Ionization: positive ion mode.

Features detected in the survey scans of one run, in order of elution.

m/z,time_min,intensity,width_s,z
253.151,6.45,1.2e1,3,-
730.222,6.49,3.3e1,3,-
102.087,6.49,6.1e0,4,-
405.126,6.49,4.4e1,4,-
112.512,6.49,6.1e0,4,-
115.968,6.50,2.4e1,3,-
114.072,6.50,1.1e1,9,-
1048.163,6.50,9.1e0,3,-
169.984,6.52,1.9e1,6,-
156.964,6.52,1.2e1,5,-
186.956,6.53,4.1e1,3,-
143.976,6.54,1.2e1,5,-
130.970,6.55,8.6e1,7,-
347.096,6.55,8.1e0,3,-
113.966,6.58,8.2e1,35,-
1286.460,6.58,7.1e0,4,-
509.143,6.58,7.1e0,6,-
137.977,6.59,4.1e0,6,-
149.954,6.60,1.9e1,6,-
111.989,6.61,3.4e1,4,-
126.960,6.61,1.0e1,5,-
729.373,6.63,1.8e1,4,-
1464.364,6.63,1.2e1,3,-
141.965,6.64,6.2e1,13,-
186.962,6.64,6.0e1,8,-
257.239,6.64,1.2e1,4,-
130.970,6.66,8.8e1,28,-
128.956,6.66,8.7e1,34,-
159.964,6.66,1.7e1,4,-
110.019,6.67,2.4e1,4,-
117.962,6.69,2.1e1,2,-
126.953,6.70,1.0e1,4,-
112.017,6.71,4.5e1,10,-
111.518,6.71,1.5e1,4,-
115.969,6.72,2.0e1,7,-
647.240,6.73,8.1e0,5,-
100.509,6.74,2.0e1,12,-
143.963,6.74,1.4e1,6,-
113.966,6.75,8.5e1,21,-
184.986,6.75,1.4e1,5,-
165.988,6.75,9.1e0,6,-
114.073,6.76,1.1e1,4,-
171.999,6.77,1.7e1,4,-
117.933,6.77,8.3e0,4,-
112.012,6.78,5.4e1,4,-
241.903,6.78,1.3e1,4,-
141.961,6.82,6.2e1,10,-
186.956,6.82,5.6e1,4,-
139.031,6.82,1.2e1,4,-
169.974,6.83,2.3e1,3,-
236.939,6.83,1.0e1,8,-
112.022,6.85,3.5e1,5,-
114.082,6.85,8.1e0,4,-
184.997,6.87,1.5e1,5,-
111.981,6.89,2.8e1,3,-
182.979,6.89,2.3e1,5,-
100.510,6.89,1.4e1,4,-
141.965,6.90,7.4e1,18,-
115.967,6.90,2.1e1,5,-
145.931,6.90,1.4e1,5,-
112.517,6.91,9.1e0,9,-
126.967,6.93,1.1e1,6,-
127.970,6.93,7.1e0,5,-
1123.258,6.93,6.1e0,4,-
415.168,6.93,2.5e1,6,-
140.990,6.95,1.0e1,7,-
112.959,6.97,1.9e1,6,-
1461.181,6.97,1.0e1,5,-
112.018,6.98,4.1e1,5,-
599.314,6.98,8.3e1,3,-
557.174,6.98,4.9e1,7,-
149.958,6.98,9.5e0,5,-
112.015,6.99,3.9e1,4,-
112.522,6.99,9.1e0,6,-
169.976,7.00,1.8e1,4,-
113.968,7.01,7.2e1,9,-
315.246,7.01,9.1e0,5,-
111.982,7.02,2.3e1,4,-
128.954,7.05,6.7e1,8,-
186.963,7.06,5.4e1,3,-
430.008,7.06,4.3e1,3,-
145.934,7.07,1.5e1,10,-
330.078,7.08,4.7e1,6,-
112.019,7.08,3.6e1,5,-
114.967,7.08,1.2e1,4,-
111.522,7.08,1.1e1,6,-
127.966,7.08,8.1e0,6,-
110.016,7.09,2.4e1,3,-
139.996,7.09,2.0e1,4,-
159.964,7.10,1.6e1,4,-
360.280,7.13,6.6e1,5,-
307.095,7.14,7.3e1,5,-
107.085,7.14,2.9e1,4,-
177.134,7.15,6.6e1,4,-
311.222,7.15,6.0e1,4,-
196.147,7.15,5.0e1,5,-
1091.513,7.15,4.7e1,5,-
179.150,7.15,1.8e1,7,-
249.146,7.15,1.6e1,3,-
111.082,7.15,1.1e1,4,-
257.198,7.15,9.5e1,4,-
213.153,7.15,8.8e1,5,-
135.118,7.15,4.2e1,5,-
594.302,7.15,3.6e1,4,-
706.381,7.15,2.3e1,4,-
603.421,7.16,4.8e1,3,-
692.374,7.16,4.6e1,3,-
716.374,7.17,5.7e1,3,-
110.021,7.17,2.1e1,4,-
604.417,7.17,2.1e1,4,-
1148.564,7.17,6.1e0,4,-
171.105,7.18,2.8e1,4,-
802.280,7.18,1.4e1,5,-
307.090,7.19,7.9e1,3,-
159.123,7.20,5.0e1,3,-
139.035,7.20,1.0e1,4,-
159.967,7.21,1.1e1,4,-
186.959,7.22,4.8e1,4,-
110.017,7.23,2.4e1,4,-
100.510,7.23,2.0e1,11,-
169.974,7.24,1.7e1,3,-
147.971,7.25,9.5e0,6,-
117.962,7.26,1.4e1,7,-
528.160,7.27,1.0e2,6,-
113.964,7.27,6.3e1,5,-
528.170,7.30,1.0e2,5,-
169.986,7.30,2.2e1,4,-
141.962,7.31,8.8e1,9,-
186.962,7.31,6.3e1,5,-
114.068,7.31,7.8e0,4,-
128.958,7.32,7.2e1,13,-
112.016,7.32,5.6e1,12,-
112.518,7.32,9.1e0,4,-
165.997,7.32,4.1e0,5,-
176.997,7.34,5.1e0,4,-
226.181,7.37,4.6e1,5,-
100.507,7.37,1.9e1,14,-
141.966,7.37,6.6e1,2,-
113.015,7.37,6.8e0,4,-
171.998,7.38,2.2e1,4,-
396.230,7.39,5.3e1,7,-
117.965,7.40,1.6e1,4,-
127.040,7.41,1.9e1,4,-
137.975,7.41,5.1e0,5,-
432.101,7.42,2.4e1,4,-
126.953,7.43,6.1e0,4,-
131.978,7.43,5.1e0,4,-
100.510,7.44,2.5e1,6,-
115.967,7.45,2.2e1,11,-
269.186,7.45,1.2e1,5,-
128.955,7.46,8.6e1,19,-
182.968,7.46,1.5e1,4,-
110.031,7.46,1.2e1,5,-
147.924,7.46,6.8e0,4,-
145.973,7.46,6.7e0,6,-
1287.698,7.46,4.1e0,5,-
111.983,7.47,2.9e1,7,-
171.140,7.47,6.9e0,4,-
112.516,7.48,8.7e0,5,-
141.965,7.48,7.6e1,6,-
323.086,7.49,6.4e1,4,-
186.963,7.50,6.4e1,8,-
139.991,7.50,2.8e1,4,-
159.970,7.50,1.8e1,5,-
123.117,7.50,1.3e1,3,-
147.122,7.51,5.7e1,5,-
112.015,7.51,4.8e1,15,-
130.970,7.52,9.1e1,40,-
165.131,7.52,8.2e1,6,-
285.062,7.52,3.2e1,3,-
525.140,7.53,3.1e1,4,-
211.137,7.53,2.1e1,4,-
112.020,7.54,3.8e1,7,-
114.082,7.54,8.1e0,4,-
712.408,7.56,5.1e1,5,-
613.308,7.56,5.0e1,3,-
123.123,7.56,1.4e1,5,-
177.132,7.58,8.4e1,5,-
1097.574,7.58,4.9e1,4,-
107.087,7.58,2.3e1,5,-
685.458,7.59,3.6e1,4,-
267.068,7.59,6.3e1,4,-
135.121,7.59,5.9e1,12,-
151.117,7.59,3.0e1,7,-
851.549,7.59,2.5e1,3,-
125.100,7.59,2.4e1,4,-
112.959,7.59,1.7e1,6,-
723.380,7.59,1.7e1,4,-
196.148,7.60,7.9e1,8,-
159.121,7.60,7.3e1,7,-
115.083,7.66,1.2e1,4,-
134.105,7.66,9.1e0,7,-
154.997,7.67,2.2e1,5,-
180.153,7.68,1.1e2,6,-
111.074,7.69,6.0e0,6,-
162.141,7.70,8.9e1,6,-
488.230,7.70,1.4e1,3,-
750.304,7.70,4.2e1,6,-
137.132,7.71,5.0e1,3,-
112.014,7.71,3.6e1,4,-
